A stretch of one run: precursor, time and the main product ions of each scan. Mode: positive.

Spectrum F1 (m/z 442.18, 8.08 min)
(336.2545, 4);(379.1523, 4);(380.2023, 5);(381.1883, 5);(382.1821, 6);(396.1431, 9);(397.0903, 6);(398.1600, 11)
(399.1396, 5);(406.0826, 15);(406.9808, 7);(410.0740, 6);(410.8682, 4);(412.4111, 4);(423.2517, 20);(424.1734, 100)
(425.0599, 24);(432.7013, 3)

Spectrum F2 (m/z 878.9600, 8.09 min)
(340.2444, 5);(458.2916, 7);(487.1455, 6);(605.8140, 8);(609.3444, 7);(656.2947, 9);(748.5246, 8);(761.2244, 7)
(766.3219, 5);(780.6790, 13);(796.3201, 5);(797.8288, 16);(801.3148, 5);(809.2407, 6);(814.7077, 12);(815.8523, 10)
(817.2959, 6);(828.3693, 9);(834.2294, 28);(835.0438, 9);(842.3221, 30);(844.3663, 6);(846.2708, 10);(847.5734, 6)
(851.4929, 8);(860.1018, 100);(861.0392, 23);(869.4512, 21)

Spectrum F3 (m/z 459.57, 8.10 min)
(352.1224, 4);(361.1681, 4);(371.2166, 3);(379.0823, 6);(389.0273, 4);(397.3211, 4);(398.1435, 5);(399.0832, 9)
(405.2727, 3);(406.0226, 4);(413.1233, 9);(414.2101, 13);(415.0870, 11);(416.1779, 22);(423.1013, 23);(424.1336, 16)
(425.0392, 5);(427.1718, 7);(428.0744, 3);(428.9483, 4);(431.0827, 7);(432.1583, 6);(440.5129, 6);(441.1433, 100)
(442.1201, 93);(443.1191, 13);(450.3197, 8)

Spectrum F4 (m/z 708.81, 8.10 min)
(384.0705, 4);(442.1680, 4);(504.2003, 6);(523.6100, 5);(576.8611, 4);(577.6431, 5);(584.2850, 5);(613.1459, 5)
(618.3958, 4);(626.2903, 6);(628.1382, 8);(640.8658, 6);(644.4440, 5);(646.3513, 8);(647.1821, 11);(654.4111, 8)
(655.1522, 6);(660.2531, 8);(663.4823, 4);(664.2552, 12);(665.3739, 13);(672.2361, 19);(673.1255, 13);(677.0949, 8)
(690.1497, 100);(691.0636, 86);(692.3005, 5);(696.5655, 5)

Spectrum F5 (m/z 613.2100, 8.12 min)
(462.9739, 6);(513.1026, 3);(515.4291, 4);(533.1136, 3);(551.1679, 5);(559.1400, 5);(566.5098, 3);(567.1188, 3)
(568.2881, 10);(569.2325, 9);(570.2649, 5);(571.3898, 4);(577.1517, 26);(578.1635, 6);(581.3375, 4);(594.1799, 10)
(595.0497, 100);(596.0272, 28);(596.8782, 4);(603.8354, 8);(604.7090, 7)

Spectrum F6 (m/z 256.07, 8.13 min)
(87.9399, 25);(101.8912, 14);(114.0278, 11);(116.0274, 13);(130.0495, 19);(148.0126, 81);(149.0515, 20);(149.9518, 38)
(161.9783, 30);(163.0015, 9);(163.9588, 15);(170.1068, 13);(172.2030, 11);(179.9654, 8);(181.9298, 25);(196.0306, 15)
(210.1311, 16);(211.0741, 8);(212.0725, 10);(213.0660, 9);(214.0469, 12);(218.9999, 8);(219.9961, 13);(226.0626, 8)
(228.0082, 10);(237.0569, 42);(238.0352, 100);(239.0603, 14)

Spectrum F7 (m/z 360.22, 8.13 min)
(256.1446, 3);(262.1694, 17);(298.1933, 6);(300.1851, 6);(302.1666, 4);(314.1329, 10);(315.0423, 6);(316.1584, 12)
(324.2469, 11);(324.9856, 9);(341.1916, 6);(342.2097, 100);(343.0673, 38)

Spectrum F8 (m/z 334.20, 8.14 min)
(198.0106, 3);(220.9922, 4);(236.1512, 5);(248.1135, 4);(260.2100, 20);(262.0669, 3);(270.2917, 5);(272.1806, 5)
(273.2142, 4);(274.1225, 11);(275.1374, 3);(288.0505, 16);(289.1156, 7);(290.1296, 17);(291.0786, 4);(298.1292, 14)
(299.0518, 9);(302.0803, 5);(304.1130, 5);(306.1482, 4);(311.2790, 5);(316.1660, 100);(316.9620, 27)

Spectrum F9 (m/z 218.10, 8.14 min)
(125.9780, 17);(135.8536, 4);(137.9399, 6);(154.0715, 26);(156.0607, 9);(157.9938, 19);(158.9998, 9);(160.0708, 5)
(161.0657, 4);(167.9594, 28);(172.0956, 12);(172.9855, 3);(174.2081, 18);(175.1152, 4);(176.0414, 39);(182.0968, 4)
(186.0127, 25);(188.0651, 4);(189.0425, 7);(190.0318, 22);(194.8382, 6);(199.1212, 5);(200.0364, 100);(201.0025, 13)
(203.2181, 7);(209.0558, 11)

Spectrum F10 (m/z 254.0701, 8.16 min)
(87.9220, 17);(101.9358, 4);(114.0081, 10);(115.9983, 8);(129.9479, 21);(143.9844, 8);(145.9401, 5);(147.9559, 100)
(161.9902, 41);(163.9851, 9);(170.0823, 15);(180.0170, 11);(188.0722, 5);(220.0083, 7);(236.0161, 11);(254.0693, 30)

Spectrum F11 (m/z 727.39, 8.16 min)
(213.0107, 5);(314.1768, 7);(450.3629, 3);(456.2716, 3);(524.2673, 100);(608.0137, 3);(646.1130, 5);(647.3320, 3)
(665.3881, 4);(673.0434, 4);(674.3098, 7);(677.0465, 4);(681.3811, 3);(681.9698, 3);(683.4396, 14);(691.1494, 28)
(708.5607, 8);(709.1213, 58);(710.0918, 15);(718.7321, 5)

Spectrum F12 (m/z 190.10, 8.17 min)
(147.9970, 3);(154.0480, 100);(162.1467, 4);(172.0650, 24)

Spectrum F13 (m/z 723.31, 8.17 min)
(429.4939, 3);(467.1844, 3);(558.9022, 3);(597.1939, 3);(643.3991, 5);(651.0966, 6);(660.9789, 5);(669.0205, 7)
(677.0734, 8);(678.8042, 5);(679.4173, 5);(683.3095, 5);(687.1376, 11);(688.0326, 4);(691.9445, 4);(695.6218, 5)
(699.0333, 4);(704.3953, 6);(705.1849, 100);(706.1803, 10);(713.9883, 8)

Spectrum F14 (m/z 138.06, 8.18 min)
(68.8966, 4);(81.9868, 22);(95.9305, 100);(96.9996, 22);(109.9250, 46);(110.9164, 15);(119.9096, 80);(120.9515, 13)

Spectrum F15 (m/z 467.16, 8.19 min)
(403.0523, 4);(404.1126, 3);(405.1711, 5);(413.0835, 3);(420.2310, 3);(421.0201, 7);(422.2496, 7);(423.1664, 12)
(430.1190, 7);(431.1409, 17);(432.0283, 3);(435.1452, 4);(439.1089, 4);(448.2331, 43);(449.1487, 100);(450.1417, 16)

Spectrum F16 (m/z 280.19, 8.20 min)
(97.9846, 4);(151.9898, 3);(163.9585, 4);(175.2155, 4);(203.1379, 3);(204.1833, 3);(208.0116, 14);(218.1416, 7)
(219.9631, 5);(222.0655, 4);(234.0538, 13);(236.0917, 9);(238.0717, 5);(244.1399, 10);(245.0508, 6);(248.0386, 11)
(250.1172, 4);(252.1041, 12);(262.1283, 100);(263.0597, 11);(270.9999, 6)

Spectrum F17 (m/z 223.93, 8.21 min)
(88.8945, 4);(98.0664, 4);(116.0987, 6);(117.0277, 4);(121.0116, 6);(128.1691, 11);(130.0921, 11);(131.0541, 7)
(131.8980, 6);(136.8978, 4);(148.0397, 22);(149.0242, 16);(149.9124, 34);(163.0710, 14);(163.9428, 19);(165.0546, 8)
(177.0223, 12);(178.0177, 17);(179.0710, 8);(180.0359, 9);(181.0212, 8);(182.1139, 9);(192.0404, 7);(195.0045, 8)
(195.9774, 9);(205.0277, 74);(206.0140, 100);(206.9706, 8)

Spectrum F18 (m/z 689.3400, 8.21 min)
(403.0972, 5);(407.2385, 6);(498.3008, 5);(549.2818, 5);(557.3610, 5);(576.7637, 5);(599.4359, 7);(601.2550, 8)
(608.2788, 5);(609.1812, 5);(615.7344, 5);(621.4572, 9);(625.0355, 12);(626.1348, 4);(627.2357, 8);(628.9088, 7)
(635.3872, 13);(645.2109, 35);(649.6907, 4);(652.9888, 15);(653.5019, 9);(666.4931, 5);(670.3054, 12);(671.2017, 100)
(672.1526, 15);(673.0820, 6);(679.9113, 6);(680.5495, 6)

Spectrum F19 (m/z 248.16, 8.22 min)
(95.8986, 5);(159.9227, 5);(161.0747, 7);(162.0990, 3);(190.1094, 3);(192.1533, 3);(198.1634, 39);(202.1004, 12)
(203.1280, 3);(204.0910, 6);(206.0949, 3);(212.9659, 3);(220.0062, 5);(230.0890, 100);(231.0953, 11)

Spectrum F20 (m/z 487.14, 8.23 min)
(390.9921, 3);(400.1992, 3);(406.2066, 6);(407.2116, 6);(423.1317, 9);(424.1654, 9);(425.3300, 3);(433.0053, 8)
(441.0762, 12);(442.2020, 10);(443.2495, 9);(450.1617, 10);(451.0162, 26);(452.0478, 4);(455.1915, 3);(468.2933, 50)
(469.0654, 100);(470.0993, 24);(477.4217, 6);(478.2100, 4)

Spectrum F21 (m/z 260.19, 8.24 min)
(114.0899, 4);(156.0189, 100);(214.0232, 4);(216.0353, 3);(218.0661, 33);(242.0974, 15);(243.0675, 4)

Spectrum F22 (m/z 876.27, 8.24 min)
(437.2767, 11);(540.3388, 8);(623.3787, 8);(670.4081, 12);(690.2804, 8);(698.6194, 16);(741.5583, 16);(760.5056, 16)
(765.8193, 9);(770.3350, 16);(776.8154, 16);(778.4847, 16);(791.0218, 8);(805.6959, 11);(809.4268, 14);(818.8324, 9)
(821.9825, 9);(825.1765, 14);(831.1090, 14);(832.3337, 24);(836.3376, 9);(839.3448, 9);(840.1854, 37);(845.3028, 7)
(857.2314, 18);(858.0242, 100);(859.2855, 18);(860.9040, 15)

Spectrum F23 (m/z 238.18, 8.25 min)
(163.9628, 4);(175.9816, 5);(178.1141, 100);(192.9977, 4);(210.0549, 3);(220.0330, 36);(221.0342, 3)

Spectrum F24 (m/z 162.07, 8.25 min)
(88.0546, 6);(118.8893, 31);(119.8409, 100);(133.9716, 7);(137.8845, 4)

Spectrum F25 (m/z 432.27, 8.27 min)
(260.2033, 23);(342.0911, 4);(344.2111, 3);(358.3982, 4);(370.0946, 4);(372.0638, 3);(373.2353, 4);(378.2487, 16)
(384.1886, 3);(386.1368, 7);(387.3352, 4);(388.1668, 12);(389.2361, 3);(396.2708, 36);(397.0937, 9);(400.2322, 4)
(402.0132, 3);(414.1323, 100);(415.0405, 36)

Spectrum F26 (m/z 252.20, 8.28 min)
(164.0153, 4);(165.0509, 3);(184.1222, 4);(188.1545, 4);(189.1289, 5);(190.1043, 3);(192.0910, 6);(193.0531, 5)
(194.1390, 3);(206.0335, 7);(207.0295, 7);(208.0745, 7);(210.1467, 3);(216.1890, 5);(217.1735, 3);(220.1791, 8)
(224.0425, 12);(224.9980, 4);(233.1152, 5);(234.1272, 100);(235.0502, 18);(243.2116, 9)

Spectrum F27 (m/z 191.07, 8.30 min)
(130.8441, 6);(131.9352, 3);(135.0577, 7);(145.1639, 7);(145.9176, 4);(147.0047, 7);(147.9988, 7);(149.0648, 16)
(162.0488, 5);(163.0652, 17);(168.0743, 5);(172.9950, 100);(174.0469, 9);(174.9778, 4);(176.1262, 8)

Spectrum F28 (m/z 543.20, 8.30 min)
(423.0806, 3);(464.4134, 4);(472.1123, 4);(479.0668, 4);(480.1156, 5);(481.1925, 5);(482.2276, 5);(489.1719, 4)
(497.1790, 9);(498.2841, 8);(499.1785, 12);(507.1073, 14);(508.0672, 11);(511.1998, 7);(521.5640, 5);(524.2185, 18)
(525.0782, 100);(526.1088, 31);(533.3870, 4);(534.8222, 4)

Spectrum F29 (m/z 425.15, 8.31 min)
(350.1233, 3);(361.1584, 4);(363.0607, 8);(364.2897, 4);(365.1718, 6);(379.1609, 12);(380.1935, 13);(381.2907, 8)
(382.3150, 6);(389.2249, 12);(393.1104, 5);(406.1702, 32);(407.1100, 100);(408.1138, 27);(416.3885, 3)

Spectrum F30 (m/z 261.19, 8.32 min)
(156.0947, 100);(157.0793, 44);(218.1604, 41);(219.1318, 25);(246.0601, 12)

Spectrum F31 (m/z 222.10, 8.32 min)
(87.8829, 25);(97.9787, 7);(101.9662, 6);(115.9826, 24);(129.9549, 34);(144.0303, 9);(146.9073, 5);(147.9445, 100)
(161.9047, 7);(176.0841, 5);(177.1929, 4);(179.9822, 9);(194.1062, 3);(203.0469, 14);(204.1003, 93);(205.0062, 5)

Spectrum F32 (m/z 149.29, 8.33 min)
(57.9131, 5);(58.9847, 24);(73.0029, 5);(86.8895, 6);(105.0362, 4);(105.9562, 9);(106.9821, 6);(108.0282, 12)
(115.0515, 23);(117.0734, 16);(121.0179, 60);(130.8710, 100)

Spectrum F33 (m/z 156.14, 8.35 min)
(95.9949, 18);(96.8666, 4);(98.0037, 29);(110.0655, 10);(112.0763, 7);(113.9489, 80);(128.1333, 8);(138.0569, 100)

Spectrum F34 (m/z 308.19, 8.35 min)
(165.9848, 3);(175.0020, 5);(192.1054, 11);(193.1172, 5);(210.1220, 5);(216.1039, 3);(234.0840, 3);(244.2190, 7)
(245.1745, 3);(246.0384, 9);(248.0837, 6);(254.1791, 3);(261.1619, 3);(262.0569, 22);(263.1706, 10);(264.1486, 21)
(265.2149, 5);(272.1551, 37);(276.1505, 4);(278.1336, 4);(280.1204, 4);(289.1848, 12);(290.1007, 100);(291.1559, 17)
(299.1080, 3)

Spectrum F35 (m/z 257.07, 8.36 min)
(87.9945, 25);(88.9893, 3);(113.9536, 14);(114.9702, 5);(115.9748, 6);(129.9858, 25);(130.9210, 5);(132.0309, 16)
(144.0347, 7);(146.1119, 5);(148.0534, 100);(149.0635, 23);(150.0019, 63);(151.0288, 7);(162.1043, 43);(163.0400, 9)
(164.0530, 33);(165.0479, 5);(165.9536, 10);(170.0050, 14);(172.0721, 10);(180.0457, 3);(181.9414, 19);(190.0960, 6)
(220.0982, 3);(222.0981, 8);(238.1136, 30);(239.0236, 17)

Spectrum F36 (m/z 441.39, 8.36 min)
(353.2226, 4);(377.0491, 5);(381.0214, 5);(395.1542, 9);(396.2457, 8);(397.1503, 9);(398.2795, 7);(405.0798, 13)
(406.1563, 11);(408.9748, 5);(414.1358, 4);(419.0208, 4);(423.0314, 100);(424.1438, 51);(432.0469, 12);(432.7418, 3)

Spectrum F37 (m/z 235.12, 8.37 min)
(165.2098, 4);(174.9828, 6);(179.0784, 21);(188.9974, 8);(191.0540, 9);(193.0870, 8);(207.0752, 10);(217.0294, 100)
(218.0279, 5);(225.8001, 4)

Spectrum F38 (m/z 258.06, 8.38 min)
(87.8845, 33);(113.9716, 18);(114.9880, 13);(130.1142, 15);(130.9936, 13);(131.9661, 20);(147.9425, 73);(148.9811, 67)
(149.9389, 99);(150.9665, 37);(161.9626, 30);(163.0084, 36);(163.9763, 42);(164.9573, 17);(165.9635, 16);(171.0366, 15)
(182.0189, 12);(183.0063, 12);(198.1324, 12);(212.0946, 18);(213.0562, 14);(215.1076, 11);(216.0139, 16);(228.9840, 15)
(230.1100, 17);(239.0931, 59);(240.0784, 100);(241.0795, 17)

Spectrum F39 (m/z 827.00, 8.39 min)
(411.1541, 36);(512.1840, 5);(605.3867, 12);(611.3244, 5);(614.2936, 21);(623.1449, 76);(632.6580, 7);(673.9647, 8)
(694.2644, 6);(696.4912, 5);(699.1208, 5);(704.2839, 6);(710.2427, 7);(739.3375, 5);(763.1159, 6);(764.1049, 10)
(764.6238, 6);(765.3721, 6);(782.0883, 8);(783.3472, 5);(784.8552, 10);(790.1110, 12);(790.7956, 7);(791.4253, 18)
(795.0469, 9);(808.2532, 100);(809.1463, 84);(810.2055, 6)

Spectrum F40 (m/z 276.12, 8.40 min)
(142.9737, 7);(172.2201, 4);(174.1817, 5);(175.0247, 3);(176.1873, 3);(188.1164, 5);(190.1212, 29);(192.1018, 3)
(202.1344, 4);(204.1281, 9);(205.0663, 19);(206.1460, 13);(213.1661, 4);(216.0431, 11);(218.0997, 6);(220.1390, 5)
(230.0661, 24);(231.2044, 8);(232.0883, 22);(233.1890, 5);(234.0694, 6);(240.1617, 5);(244.0819, 7);(247.1938, 3)
(248.1411, 14);(257.1367, 11);(258.0447, 100);(259.0848, 7)

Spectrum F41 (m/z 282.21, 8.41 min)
(222.1069, 3);(236.1785, 100);(264.0955, 75);(265.0981, 5)

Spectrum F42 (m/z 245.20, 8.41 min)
(113.9068, 100);(168.0499, 12);(185.0483, 4);(185.9705, 39);(199.0944, 8);(200.0043, 3);(201.0559, 13);(203.1838, 9)
(210.1181, 12);(216.0746, 5);(217.1134, 11);(227.0912, 64);(228.1015, 41);(230.2664, 4)

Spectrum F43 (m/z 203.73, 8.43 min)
(98.1145, 5);(110.0668, 4);(116.1180, 5);(125.9623, 56);(129.1720, 5);(130.0685, 10);(131.0339, 4);(132.0232, 4)
(133.9886, 7);(138.1020, 14);(143.0987, 4);(147.0360, 7);(147.9086, 15);(157.0199, 16);(159.1942, 20);(160.1561, 8)
(161.0217, 32);(161.9702, 49);(163.2023, 6);(168.1173, 24);(174.1719, 13);(175.1568, 26);(176.1483, 36);(185.0592, 67)
(186.0623, 100);(187.1583, 7);(188.1543, 5);(189.1539, 28)

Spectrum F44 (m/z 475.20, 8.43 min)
(387.3351, 3);(394.2851, 4);(403.2976, 3);(412.1638, 7);(413.1061, 9);(414.2642, 6);(415.1698, 4);(416.2468, 5)
(428.2941, 5);(429.0603, 9);(430.1136, 11);(431.1133, 8);(432.1707, 5);(438.2080, 8);(439.0733, 19);(440.2344, 8)
(442.4208, 4);(443.8098, 4);(445.1375, 3);(447.1668, 7);(456.2266, 50);(457.1404, 100);(458.2751, 43);(466.0784, 14)

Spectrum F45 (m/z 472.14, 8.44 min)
(383.2100, 3);(384.2914, 4);(391.9778, 3);(400.1753, 4);(408.0857, 4);(409.0903, 6);(410.0015, 7);(412.0831, 4)
(418.7998, 5);(425.1224, 6);(426.1668, 9);(427.2090, 12);(428.1588, 14);(429.1966, 6);(435.2650, 8);(436.1884, 10)
(436.9786, 13);(440.0764, 3);(440.7471, 3);(443.3249, 4);(449.9497, 3);(453.1143, 38);(454.1031, 100);(454.9856, 39)
(462.7023, 8)

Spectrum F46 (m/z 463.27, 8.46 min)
(362.1985, 23);(362.7983, 6);(401.1314, 4);(402.2215, 4);(417.1677, 6);(418.1711, 4);(419.1604, 9);(427.2029, 18)
(428.1425, 6);(431.2442, 3);(432.2356, 16);(444.1826, 12);(445.1547, 76);(446.0894, 20);(453.6776, 6);(454.3413, 100)
(454.8882, 11)

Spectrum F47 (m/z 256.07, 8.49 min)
(87.8854, 27);(113.9609, 15);(116.0098, 8);(129.9301, 28);(146.0399, 8);(147.9454, 91);(149.0472, 29);(149.9150, 64)
(161.9846, 48);(163.0600, 15);(163.9660, 35);(166.0154, 8);(170.1029, 26);(174.0299, 8);(180.0791, 8);(181.9554, 19)
(195.9398, 8);(210.0841, 16);(211.0918, 8);(212.0416, 10);(214.0580, 10);(221.9886, 9);(228.0535, 11);(237.1132, 40)
(238.0180, 100);(239.0975, 24);(247.0052, 9);(256.0681, 59)

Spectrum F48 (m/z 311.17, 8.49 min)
(135.0651, 9);(137.0508, 7);(143.1334, 3);(145.1423, 3);(163.0573, 23);(180.9958, 12);(185.1052, 9);(211.0137, 4)
(227.1173, 5);(249.0697, 3);(251.1143, 11);(252.0672, 5);(254.0565, 4);(265.0662, 14);(266.0591, 4);(267.2031, 9)
(268.1038, 4);(269.2611, 3);(275.1403, 9);(279.3365, 4);(283.1695, 8);(293.0478, 100);(294.1392, 18);(302.0539, 10)
(302.8661, 4)

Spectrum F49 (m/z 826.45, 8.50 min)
(393.3733, 4);(411.2183, 40);(553.3250, 5);(556.2372, 4);(562.9266, 5);(592.2385, 4);(605.3730, 6);(614.1178, 17)
(623.2142, 100);(648.2792, 4);(682.9473, 6);(711.2127, 4);(732.3477, 5);(746.1230, 8);(749.9739, 4);(754.5850, 3)
(760.0522, 7);(762.0236, 4);(764.2126, 6);(771.7517, 4);(780.3273, 4);(781.9915, 10);(782.6677, 3);(785.8947, 4)
(789.9417, 9);(790.7453, 5);(807.9908, 68);(808.7902, 19)

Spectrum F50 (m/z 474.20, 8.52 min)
(376.2903, 4);(384.2498, 3);(392.2969, 3);(394.1348, 4);(410.1393, 4);(411.0404, 7);(412.2392, 5);(413.1806, 5)
(414.0903, 6);(417.3705, 3);(421.0647, 7);(427.1070, 3);(428.2230, 7);(429.1971, 17);(430.2866, 19);(431.2082, 6)
(437.3314, 6);(438.1522, 19);(439.0115, 21);(442.2350, 7);(446.1734, 6);(447.3347, 4);(455.1642, 44);(456.1379, 100)
(457.0683, 42);(465.1770, 6)

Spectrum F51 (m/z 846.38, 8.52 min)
(469.3134, 6);(472.3948, 6);(486.2096, 50);(523.1957, 5);(601.2879, 100);(602.3970, 49);(603.2560, 17);(664.7524, 6)
(729.3908, 5);(736.2794, 6);(748.5312, 14);(753.1811, 11);(754.2880, 10);(766.1851, 8);(775.1768, 9);(778.2491, 6)
(779.3514, 6);(802.0173, 12);(810.0048, 9);(810.5099, 9);(817.0936, 6);(818.6299, 31);(819.3755, 6);(821.3869, 6)
(827.9426, 94);(828.5597, 23);(829.1995, 8);(834.6403, 10)

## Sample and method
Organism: Spheciospongia vesparium
Instrument: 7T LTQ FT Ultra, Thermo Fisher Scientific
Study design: Dissolved organic matter in reef seawater was profiled to test how sponge metabolism changes its composition. Seawater entering (inhalant) and exiting (exhalent) two Caribbean sponge species was compared with off reef seawater.
This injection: material: seawater dissolved organic matter extract; treatment: exhalent seawater; method: reverse phase LC, positive ESI, FT-ICR; setting: near-shore hard bottom reef
Project: MetaboLights MTBLS281 - GNPS Sponge exhalent seawater contains a unique chemical profile of dissolved organic matter
